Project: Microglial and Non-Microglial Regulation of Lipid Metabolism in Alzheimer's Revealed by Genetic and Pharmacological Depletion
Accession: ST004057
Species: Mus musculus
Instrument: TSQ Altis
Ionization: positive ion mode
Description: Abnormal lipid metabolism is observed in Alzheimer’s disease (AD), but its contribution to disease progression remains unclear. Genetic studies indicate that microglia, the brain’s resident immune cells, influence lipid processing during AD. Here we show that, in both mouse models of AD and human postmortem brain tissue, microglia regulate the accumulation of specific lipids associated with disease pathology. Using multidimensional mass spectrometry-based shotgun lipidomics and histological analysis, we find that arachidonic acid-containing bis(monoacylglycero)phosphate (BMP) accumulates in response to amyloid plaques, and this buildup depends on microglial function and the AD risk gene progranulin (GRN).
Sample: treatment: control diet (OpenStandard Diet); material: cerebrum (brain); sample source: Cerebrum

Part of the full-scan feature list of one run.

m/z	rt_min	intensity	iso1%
995.4	0.25	1.5e5	-
657.8	0.27	4.7e5	-
653.6	0.27	4.4e5	-
647.2	0.27	3.8e5	-
648.1	0.27	2.7e5	-
894.0	0.27	2.3e5	-
875.1	0.27	2.0e5	-
571.8	0.27	1.9e5	-
951.1	0.27	1.7e5	-
931.2	0.27	1.7e5	-
972.3	0.27	1.4e5	-
543.0	0.28	3.2e5	-
655.0	0.28	2.9e5	-
553.8	0.28	2.8e5	-
650.9	0.28	2.5e5	-
626.6	0.28	2.5e5	-
586.5	0.30	8.6e5	-
687.9	0.30	3.6e5	-
959.3	0.30	1.9e5	-
894.6	0.30	1.8e5	-
727.1	0.32	2.5e5	-
877.2	0.32	1.8e5	-
984.9	0.32	1.2e5	-
854.9	0.33	2.5e5	-
664.3	0.33	1.9e5	-
928.1	0.33	1.8e5	-
666.7	0.33	1.8e5	-
926.8	0.33	1.5e5	-
583.9	0.35	3.1e5	-
913.5	0.35	2.8e5	-
987.0	0.35	2.5e5	-
989.3	0.35	1.5e5	-
715.5	0.37	8.7e5	-
642.7	0.37	1.9e5	-
846.0	0.37	1.9e5	-
868.4	0.38	4.3e5	55
585.0	0.38	3.2e5	-
941.5	0.38	2.3e5	91
668.8	0.38	2.1e5	-
921.3	0.38	1.6e5	-
670.5	0.40	6.2e5	-
687.2	0.40	3.6e5	-
920.7	0.40	3.6e5	-
688.6	0.40	2.8e5	-
674.9	0.40	2.7e5	-
970.3	0.40	2.2e5	-
580.9	0.40	1.8e5	-
895.1	0.40	1.6e5	-
945.6	0.40	1.6e5	-
931.1	0.40	1.4e5	-
978.1	0.40	1.3e5	-
688.3	0.42	2.7e5	-
866.3	0.42	2.0e5	-
726.5	0.42	1.9e5	-
904.0	0.42	1.8e5	-
936.9	0.42	1.6e5	-
985.3	0.42	1.4e5	-
825.6	0.43	6.9e5	-
825.0	0.43	2.4e5	-
897.7	0.45	4.4e5	-
720.2	0.45	3.0e5	-
624.9	0.45	2.4e5	-
870.5	0.45	2.0e5	-
944.5	0.45	2.0e5	-
860.0	0.45	1.8e5	-
843.9	0.45	1.5e5	-
995.8	0.45	1.5e5	-
947.9	0.47	3.4e5	-
710.2	0.47	3.1e5	-
752.2	0.47	3.0e5	-
543.9	0.47	3.0e5	-
882.4	0.47	1.9e5	-
931.7	0.47	1.9e5	-
859.2	0.47	1.8e5	-
877.0	0.47	1.5e5	-
711.0	0.48	3.1e5	-
614.3	0.48	2.8e5	-
728.0	0.48	2.7e5	-
643.2	0.48	2.0e5	-
644.1	0.48	1.8e5	-
865.1	0.48	1.8e5	-
918.3	0.48	1.8e5	-
988.7	0.48	1.7e5	-
903.2	0.48	1.3e5	-
911.9	0.50	5.1e5	59
714.0	0.50	2.5e5	-
930.2	0.50	2.0e5	-
904.6	0.50	1.7e5	-
513.8	0.50	1.6e5	-
959.3	0.50	1.3e5	-
992.1	0.50	1.3e5	-
667.7	0.52	2.2e5	-
895.6	0.52	1.9e5	-
843.2	0.52	1.7e5	-
960.9	0.52	1.4e5	89
951.5	0.52	1.4e5	-
566.2	0.53	3.2e5	-
641.3	0.53	2.8e5	-
563.6	0.53	2.2e5	-
638.9	0.53	2.0e5	-
